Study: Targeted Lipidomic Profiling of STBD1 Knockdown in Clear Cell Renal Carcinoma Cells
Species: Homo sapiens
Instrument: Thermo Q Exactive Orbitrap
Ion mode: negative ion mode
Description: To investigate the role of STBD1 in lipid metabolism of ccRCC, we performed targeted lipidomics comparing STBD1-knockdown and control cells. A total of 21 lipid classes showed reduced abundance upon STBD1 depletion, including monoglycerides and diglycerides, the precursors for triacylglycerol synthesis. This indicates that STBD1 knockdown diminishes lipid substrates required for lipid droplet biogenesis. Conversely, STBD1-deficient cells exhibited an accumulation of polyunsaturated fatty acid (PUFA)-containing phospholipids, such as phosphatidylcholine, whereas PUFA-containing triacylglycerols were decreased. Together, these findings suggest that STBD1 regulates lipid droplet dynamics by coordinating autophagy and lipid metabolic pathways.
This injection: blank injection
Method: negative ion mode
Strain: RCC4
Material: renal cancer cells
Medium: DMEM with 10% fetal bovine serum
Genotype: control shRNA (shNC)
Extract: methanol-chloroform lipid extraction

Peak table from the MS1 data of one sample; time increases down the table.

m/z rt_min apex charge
339.8746 0.34 6.1e4 -
235.8271 0.34 5.4e4 -
241.7932 0.34 5.1e4 -
341.8716 0.34 2.1e4 -
348.8988 0.34 2.0e4 -
237.8242 0.34 2.0e4 -
251.8222 0.34 1.8e4 -
201.8015 0.34 1.6e4 -
343.8980 0.36 9.7e4 -
229.8615 0.36 6.0e4 -
285.8562 0.36 4.4e4 -
243.7904 0.36 2.9e4 -
229.9008 0.36 2.2e4 -
228.7955 0.36 2.2e4 -
327.8509 0.36 2.1e4 -
274.8958 0.39 4.8e4 -
363.9556 0.39 4.5e4 -
206.8240 0.39 2.5e4 -
215.8165 0.39 2.3e4 -
241.1807 0.39 1.8e4 -
228.8535 0.42 1.2e5 -
342.8311 0.42 7.6e4 -
218.8247 0.42 5.5e4 -
203.8571 0.42 4.5e4 -
463.8806 0.42 3.6e4 -
240.9111 0.42 3.6e4 -
316.7792 0.42 3.0e4 -
240.8900 0.42 2.7e4 -
230.8617 0.42 2.1e4 -
295.7362 0.42 1.9e4 -
229.1807 0.42 1.5e4 -
219.8324 0.44 1.0e5 -
216.8459 0.44 9.8e4 -
277.8747 0.44 8.4e4 1
489.7703 0.44 5.5e4 -
477.9327 0.44 4.7e4 -
295.8670 0.44 3.4e4 -
421.7399 0.44 2.9e4 -
220.8326 0.44 2.8e4 -
229.8537 0.44 2.7e4 -
257.8566 0.44 2.6e4 -
200.8435 0.44 2.2e4 -
214.1446 0.44 2.1e4 -
361.8053 0.44 2.1e4 -
371.8339 0.44 2.0e4 -
302.7751 0.44 2.0e4 -
206.9499 0.44 1.3e4 -
257.8926 0.44 1.2e4 -
453.8522 0.47 1.2e5 -
243.9135 0.47 1.1e5 1
298.7899 0.47 1.1e5 1
293.8697 0.47 7.4e4 -
244.8485 0.47 7.1e4 -
447.8174 0.47 6.9e4 -
302.7829 0.47 6.5e4 -
345.8949 0.47 5.8e4 -
455.8496 0.47 5.1e4 1
298.7822 0.47 4.3e4 -
223.8033 0.47 3.8e4 -
258.8952 0.47 3.6e4 -
328.7214 0.47 3.3e4 -
302.8076 0.47 3.2e4 -
245.8486 0.47 2.5e4 -
367.7618 0.47 2.3e4 -
349.9035 0.47 2.3e4 -
357.8334 0.47 2.1e4 -
227.0923 0.47 2.0e4 -
243.1964 0.47 1.7e4 -
402.9106 0.47 1.6e4 -
565.8345 0.50 7.8e4 -
518.8016 0.50 6.6e4 -
386.8864 0.50 5.5e4 -
281.7870 0.50 4.9e4 -
393.7949 0.50 4.0e4 -
356.8316 0.50 3.1e4 -
515.8063 0.50 2.6e4 -
201.0765 0.50 2.0e4 -
301.9040 0.50 1.9e4 -
571.8270 0.50 1.9e4 -
362.9381 0.50 1.9e4 -
217.8386 0.50 1.8e4 -
489.8053 0.50 1.7e4 -
485.8112 0.50 1.6e4 -
301.7753 0.52 1.0e5 -
591.9100 0.52 5.1e4 1
301.9557 0.52 4.7e4 -
577.8575 0.52 3.9e4 -
324.8939 0.52 3.5e4 -
403.8236 0.52 3.5e4 -
306.9065 0.52 3.3e4 -
487.7729 0.52 3.0e4 -
363.7669 0.52 2.8e4 -
394.7953 0.52 2.3e4 -
510.8682 0.52 2.1e4 -
543.7482 0.52 2.1e4 -
522.8244 0.52 1.9e4 -
270.2157 0.52 1.5e4 -
218.8490 0.52 1.5e4 -
234.7904 0.52 1.3e4 -
213.8513 0.55 3.8e4 -
213.9184 0.55 2.6e4 -
201.1492 0.55 2.3e4 -
401.9393 0.55 2.3e4 -
323.7291 0.55 2.1e4 -
241.1446 0.55 1.9e4 -
446.8209 0.58 1.1e5 -
260.8990 0.58 1.1e5 1
441.8285 0.58 9.9e4 1
692.8353 0.58 4.8e4 -
284.7895 0.58 4.6e4 -
271.9088 0.58 3.9e4 -
365.7995 0.58 3.7e4 -
399.7017 0.58 3.2e4 -
454.8528 0.58 3.0e4 -
322.7664 0.58 3.0e4 -
360.8256 0.58 2.9e4 -
217.8442 0.58 2.9e4 -
310.8420 0.58 2.7e4 -
566.8352 0.58 2.5e4 -
311.2230 0.58 2.4e4 -
387.2386 0.58 2.4e4 -
215.0923 0.58 1.9e4 -
570.8273 0.60 6.3e4 -
691.8348 0.60 5.1e4 -
519.8004 0.60 4.4e4 -
426.8133 0.60 4.2e4 -
221.8297 0.60 3.8e4 -
365.7641 0.60 3.8e4 -
267.7866 0.60 3.5e4 -
578.8579 0.60 3.3e4 -
319.7709 0.60 3.2e4 -
343.8315 0.60 3.0e4 -
356.9137 0.60 2.9e4 -
488.8713 0.60 2.8e4 -
349.8045 0.60 2.8e4 -
200.8640 0.60 2.7e4 -
395.7922 0.60 2.6e4 -
442.8812 0.60 2.5e4 -
321.7681 0.60 2.5e4 -
451.8572 0.60 2.4e4 -
200.8299 0.60 2.3e4 -
330.9966 0.60 2.1e4 -
315.2545 0.60 2.1e4 -
258.8718 0.60 2.1e4 -
313.8366 0.63 4.5e4 -
213.8190 0.63 4.5e4 -
399.8862 0.63 4.3e4 -
226.9627 0.63 3.1e4 -
256.8740 0.63 3.0e4 -
215.1650 0.63 2.0e4 -
223.8405 0.66 6.3e4 -
338.9458 0.66 6.2e4 -
215.8168 0.66 3.1e4 -
376.8894 0.66 2.6e4 -
298.8934 0.68 9.4e4 -
283.2646 0.68 2.3e4 -
265.7694 0.71 8.9e4 -
249.9702 0.71 4.5e4 -
289.1018 0.76 1.2e5 -
244.1301 0.76 8.2e4 -
251.1037 0.76 6.2e4 -
255.2332 0.76 4.5e4 -
215.0723 0.81 1.1e5 -
328.0586 0.81 9.7e4 -
498.2282 0.81 9.5e4 -
307.1120 0.81 8.0e4 -
620.8458 0.84 1.0e5 -
310.9244 0.84 9.3e4 -
251.9891 0.84 9.2e4 -
688.8334 0.84 8.8e4 -
267.9919 0.84 5.6e4 -
222.8406 0.84 5.3e4 -
308.9609 0.84 4.7e4 -
225.1130 0.84 3.7e4 -
280.9086 0.86 8.1e4 -
636.8198 0.86 7.4e4 -
704.8093 0.86 6.3e4 -
568.8324 0.86 6.1e4 -
245.9663 0.86 5.5e4 -
225.9572 0.86 5.5e4 -
788.7701 0.86 4.0e4 -
228.1604 0.86 2.4e4 -
216.0092 0.86 1.8e4 -
652.7951 0.89 5.9e4 -
432.8576 0.89 5.8e4 -
259.1124 0.89 4.2e4 -
804.7443 0.89 3.1e4 -
584.8084 0.92 6.1e4 -
600.7802 0.92 3.9e4 -
684.7423 0.92 2.9e4 -
616.7548 0.92 1.9e4 -
299.0990 0.95 6.5e4 -
364.8698 0.95 5.7e4 -
516.8189 0.95 5.3e4 -
227.1287 0.95 4.6e4 -
329.2337 0.95 4.6e4 -
464.2774 0.95 4.4e4 -
668.7689 0.95 4.3e4 -
251.0596 0.95 3.9e4 -
532.7930 0.95 3.7e4 -
